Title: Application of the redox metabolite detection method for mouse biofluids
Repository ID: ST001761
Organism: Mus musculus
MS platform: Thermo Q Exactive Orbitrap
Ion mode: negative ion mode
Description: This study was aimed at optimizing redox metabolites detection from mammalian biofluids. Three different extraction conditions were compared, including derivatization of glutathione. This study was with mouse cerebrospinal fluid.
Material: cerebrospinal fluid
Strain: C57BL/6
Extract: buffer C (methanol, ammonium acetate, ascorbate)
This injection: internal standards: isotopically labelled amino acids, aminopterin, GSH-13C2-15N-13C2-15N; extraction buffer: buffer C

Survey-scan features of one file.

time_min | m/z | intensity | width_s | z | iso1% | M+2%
16.05 | 117.019 | 2.0e5 | 9 | - | - | -
16.09 | 351.057 | 2.0e5 | 3 | - | - | -
16.10 | 175.025 | 4.3e6 | 6 | 1 | 7 | 1
16.15 | 143.108 | 6.2e5 | 14 | - | - | -
16.15 | 110.025 | 2.5e5 | 12 | - | - | -
16.25 | 135.030 | 4.0e5 | 51 | - | - | -
16.30 | 91.022 | 1.0e6 | 12 | - | - | -
16.30 | 110.025 | 2.8e5 | 9 | - | - | -
16.35 | 89.024 | 3.6e5 | 9 | - | - | -
16.38 | 175.025 | 1.1e7 | 6 | 1 | 7 | 1
16.38 | 135.030 | 4.0e5 | 12 | - | - | -
16.38 | 135.971 | 3.3e5 | 68 | - | - | -
16.38 | 351.057 | 2.5e5 | 3 | - | - | -
16.38 | 117.019 | 2.3e5 | 33 | - | - | -
16.43 | 110.025 | 2.6e5 | 17 | - | - | -
16.43 | 94.993 | 2.6e5 | 24 | - | - | -
16.48 | 394.965 | 3.2e5 | 3 | 1 | 16 | -
16.50 | 129.019 | 2.1e5 | 17 | 1 | 8 | -
16.53 | 175.025 | 6.4e6 | 8 | 1 | 7 | 1
16.53 | 143.108 | 6.0e5 | 18 | - | - | -
16.60 | 91.022 | 9.7e5 | 8 | - | - | -
16.63 | 94.981 | 1.7e6 | 8 | - | - | -
16.63 | 147.030 | 2.0e5 | 44 | 1 | 10 | -
16.70 | 94.993 | 2.7e5 | 9 | - | - | -
16.78 | 94.981 | 1.7e6 | 62 | - | - | -
16.83 | 91.022 | 9.8e5 | 6 | - | - | -
16.83 | 143.108 | 6.0e5 | 11 | - | - | -
16.83 | 115.076 | 3.7e5 | 24 | - | - | -
16.83 | 110.025 | 2.6e5 | 21 | - | - | -
16.88 | 175.025 | 1.2e7 | 6 | 1 | 7 | 1
16.88 | 135.030 | 4.1e5 | 81 | 1 | 6 | -
16.88 | 115.004 | 3.8e5 | 6 | - | - | -
16.88 | 351.057 | 2.1e5 | 3 | 1 | 16 | -
16.90 | 143.108 | 5.5e5 | 8 | - | - | -
16.95 | 91.022 | 8.8e5 | 5 | - | - | -
17.05 | 143.108 | 6.1e5 | 14 | - | - | -
17.11 | 90.971 | 2.2e5 | 42 | - | - | -
17.18 | 91.022 | 9.2e5 | 14 | - | - | -
17.21 | 94.993 | 3.3e5 | 26 | - | - | -
17.21 | 110.025 | 2.5e5 | 8 | 1 | 8 | -
17.21 | 117.019 | 2.2e5 | 36 | - | - | -
17.28 | 110.025 | 2.3e5 | 6 | - | - | -
17.31 | 91.022 | 1.0e6 | 11 | - | - | -
17.31 | 143.108 | 6.0e5 | 32 | - | - | -
17.31 | 121.030 | 3.1e5 | 232 | - | - | -
17.41 | 110.025 | 2.5e5 | 11 | - | - | -
17.51 | 94.993 | 3.5e5 | 12 | - | - | -
17.53 | 91.022 | 9.8e5 | 11 | - | - | -
17.55 | 250.948 | 2.3e5 | 210 | - | - | -
17.55 | 328.925 | 2.0e5 | 208 | - | - | -
17.63 | 94.993 | 3.3e5 | 8 | - | - | -
17.68 | 89.024 | 3.2e5 | 9 | - | - | -
17.81 | 91.022 | 9.6e5 | 15 | - | - | -
17.83 | 143.108 | 5.9e5 | 9 | - | - | -
17.83 | 94.993 | 3.7e5 | 12 | - | - | -
17.83 | 89.024 | 3.5e5 | 12 | - | - | -
17.83 | 110.025 | 2.8e5 | 9 | - | - | -
17.93 | 91.022 | 9.3e5 | 6 | - | - | -
17.93 | 143.108 | 5.9e5 | 6 | - | - | -
17.93 | 117.019 | 2.3e5 | 50 | - | - | -
18.01 | 91.022 | 9.6e5 | 15 | - | - | -
18.19 | 94.993 | 4.0e5 | 20 | - | - | -
18.31 | 89.024 | 3.6e5 | 5 | - | - | -
18.34 | 94.981 | 1.6e6 | 84 | - | - | -
18.34 | 115.076 | 3.8e5 | 112 | - | - | -
18.34 | 90.971 | 2.0e5 | 21 | - | - | -
18.36 | 91.022 | 9.9e5 | 15 | - | - | -
18.36 | 143.108 | 5.8e5 | 12 | - | - | -
18.41 | 135.030 | 3.4e5 | 48 | - | - | -
18.46 | 94.993 | 3.9e5 | 8 | - | - | -
18.51 | 394.965 | 3.0e5 | 3 | 1 | 16 | 8
18.51 | 175.025 | 7.0e6 | 6 | 1 | 7 | 1
18.51 | 89.024 | 3.2e5 | 6 | - | - | -
18.51 | 110.025 | 2.4e5 | 11 | - | - | -
18.51 | 135.971 | 2.1e5 | 66 | - | - | -
18.54 | 143.108 | 4.9e5 | 6 | - | - | -
18.69 | 91.022 | 9.5e5 | 14 | - | - | -
18.69 | 100.986 | 2.4e5 | 103 | - | - | -
18.71 | 143.108 | 5.9e5 | 11 | - | - | -
18.71 | 94.993 | 4.3e5 | 15 | - | - | -
18.71 | 89.024 | 3.5e5 | 9 | - | - | -
18.74 | 110.025 | 2.4e5 | 11 | 1 | 8 | -
18.92 | 91.022 | 9.6e5 | 9 | - | - | -
18.92 | 117.019 | 2.1e5 | 21 | - | - | -
18.94 | 143.108 | 5.5e5 | 17 | - | - | -
19.02 | 100.986 | 5.1e5 | 12 | - | - | -
19.02 | 122.968 | 3.3e5 | 32 | - | - | -
19.02 | 140.978 | 2.8e5 | 32 | - | - | -
19.04 | 135.030 | 3.1e5 | 62 | - | - | -
19.09 | 91.022 | 9.6e5 | 12 | - | - | -
19.09 | 117.019 | 2.2e5 | 12 | - | - | -
19.22 | 91.022 | 1.0e6 | 18 | - | - | -
19.22 | 94.993 | 3.5e5 | 15 | - | - | -
19.24 | 115.076 | 3.6e5 | 29 | - | - | -
19.24 | 121.029 | 3.1e5 | 110 | - | - | -
19.24 | 110.025 | 2.9e5 | 127 | - | - | -
19.32 | 100.986 | 4.8e6 | 9 | - | - | -
19.32 | 94.981 | 1.7e6 | 15 | - | - | -
19.32 | 908.706 | 1.9e5 | 47 | - | - | -
19.34 | 115.076 | 4.1e5 | 15 | - | - | -
19.34 | 96.988 | 2.9e5 | 9 | - | - | -
19.37 | 802.739 | 2.0e5 | 47 | - | - | -
19.39 | 143.108 | 6.2e5 | 42 | - | - | -
19.39 | 873.382 | 2.0e5 | 44 | - | - | -
19.42 | 140.978 | 4.5e6 | 14 | - | - | -
19.42 | 89.024 | 3.9e5 | 47 | - | - | -
19.42 | 877.712 | 2.6e5 | 48 | 1 | 22 | -
19.42 | 117.019 | 2.1e5 | 32 | - | - | -
19.44 | 838.062 | 2.1e5 | 45 | - | - | -
19.47 | 100.986 | 6.1e6 | 6 | - | - | -
19.54 | 559.815 | 4.1e5 | 49 | - | - | -
19.54 | 789.408 | 2.0e5 | 45 | - | - | -
19.59 | 188.939 | 8.3e6 | 33 | - | - | -
19.59 | 100.986 | 7.0e6 | 11 | - | - | -
19.59 | 175.025 | 1.5e6 | 6 | 1 | 7 | -
19.59 | 272.922 | 2.2e5 | 29 | - | - | -
19.59 | 80.012 | 1.9e5 | 38 | - | - | -
19.64 | 897.708 | 2.8e5 | 47 | - | - | -
19.66 | 268.924 | 1.2e6 | 33 | 1 | 3 | -
19.67 | 228.932 | 1.1e7 | 32 | 1 | 2 | -
19.67 | 162.960 | 8.2e6 | 33 | 1 | 1 | -
19.67 | 122.968 | 7.7e6 | 36 | 1 | 1 | -
19.67 | 400.868 | 5.6e6 | 35 | 1 | 5 | 2
19.67 | 334.896 | 5.1e6 | 32 | 1 | 4 | 2
19.67 | 294.904 | 4.4e6 | 31 | - | - | -
19.67 | 206.950 | 4.2e6 | 36 | 1 | 3 | 2
19.67 | 184.968 | 2.2e6 | 36 | 1 | 3 | -
19.67 | 440.861 | 2.1e6 | 35 | 1 | 5 | 3
19.67 | 347.886 | 1.9e6 | 45 | - | - | -
19.67 | 367.882 | 1.6e6 | 45 | 1 | 6 | -
19.67 | 312.914 | 1.5e6 | 36 | - | - | -
19.67 | 612.799 | 1.5e6 | 46 | 1 | 8 | 3
19.67 | 506.832 | 1.3e6 | 37 | - | - | -
19.67 | 166.957 | 1.2e6 | 35 | - | - | -
19.67 | 824.729 | 1.1e6 | 50 | - | - | -
19.67 | 91.022 | 1.1e6 | 38 | - | - | -
19.67 | 546.824 | 8.4e5 | 44 | 1 | 7 | -
19.67 | 718.764 | 7.2e5 | 51 | - | - | -
19.67 | 144.975 | 6.6e5 | 44 | - | - | -
19.67 | 930.693 | 6.6e5 | 50 | - | - | -
19.67 | 96.988 | 5.3e5 | 26 | - | - | -
19.67 | 665.780 | 5.2e5 | 48 | 1 | 12 | -
19.67 | 632.795 | 4.9e5 | 49 | 1 | 11 | -
19.67 | 685.778 | 4.3e5 | 48 | - | - | -
19.67 | 738.760 | 4.1e5 | 50 | - | - | -
19.67 | 771.748 | 3.9e5 | 50 | - | - | -
19.67 | 115.076 | 3.7e5 | 62 | - | - | -
19.67 | 791.744 | 3.5e5 | 51 | - | - | -
19.67 | 844.727 | 3.3e5 | 50 | - | - | -
19.67 | 579.812 | 2.5e5 | 15 | - | - | -
19.67 | 189.943 | 2.1e5 | 30 | - | - | -
19.67 | 860.052 | 2.0e5 | 45 | - | - | -
19.69 | 140.978 | 5.5e6 | 27 | - | - | -
19.72 | 175.025 | 3.1e6 | 6 | 1 | 6 | -
19.82 | 94.981 | 1.6e6 | 81 | - | - | -
19.97 | 94.993 | 3.1e5 | 33 | - | - | -
19.97 | 394.965 | 2.0e5 | 3 | - | - | -
20.05 | 143.108 | 5.4e5 | 8 | - | - | -
20.10 | 140.978 | 7.6e5 | 9 | - | - | -
20.10 | 94.993 | 3.6e5 | 5 | - | - | -
20.17 | 416.842 | 2.6e5 | 16 | - | - | -
20.19 | 394.965 | 2.9e5 | 3 | 1 | 15 | -
20.20 | 143.108 | 5.4e5 | 6 | - | - | -
20.22 | 91.022 | 9.4e5 | 24 | - | - | -
20.22 | 89.024 | 3.0e5 | 9 | - | - | -
20.25 | 244.906 | 3.9e5 | 32 | - | - | -
20.25 | 94.993 | 3.8e5 | 14 | - | - | -
20.25 | 310.878 | 2.6e5 | 23 | - | - | -
20.25 | 350.870 | 2.4e5 | 18 | 1 | 3 | -
20.29 | 394.965 | 3.5e5 | 3 | 1 | 16 | -
20.32 | 116.960 | 3.6e5 | 14 | - | - | -
20.35 | 143.108 | 5.1e5 | 12 | - | - | -
20.37 | 204.913 | 4.7e5 | 44 | - | - | -
20.47 | 116.960 | 4.6e5 | 6 | - | - | -
20.47 | 260.880 | 2.0e5 | 30 | - | - | -
20.52 | 394.965 | 3.5e5 | 3 | 1 | 13 | -
20.55 | 116.960 | 4.6e5 | 5 | - | - | -
20.55 | 220.887 | 2.7e5 | 27 | - | - | -
20.65 | 394.965 | 3.4e5 | 4 | 1 | 14 | 10
20.78 | 116.960 | 3.1e5 | 12 | - | - | -
20.82 | 394.965 | 5.2e5 | 3 | 1 | 14 | 7
20.85 | 94.993 | 3.9e5 | 17 | - | - | -
20.93 | 89.024 | 3.7e5 | 29 | - | - | -
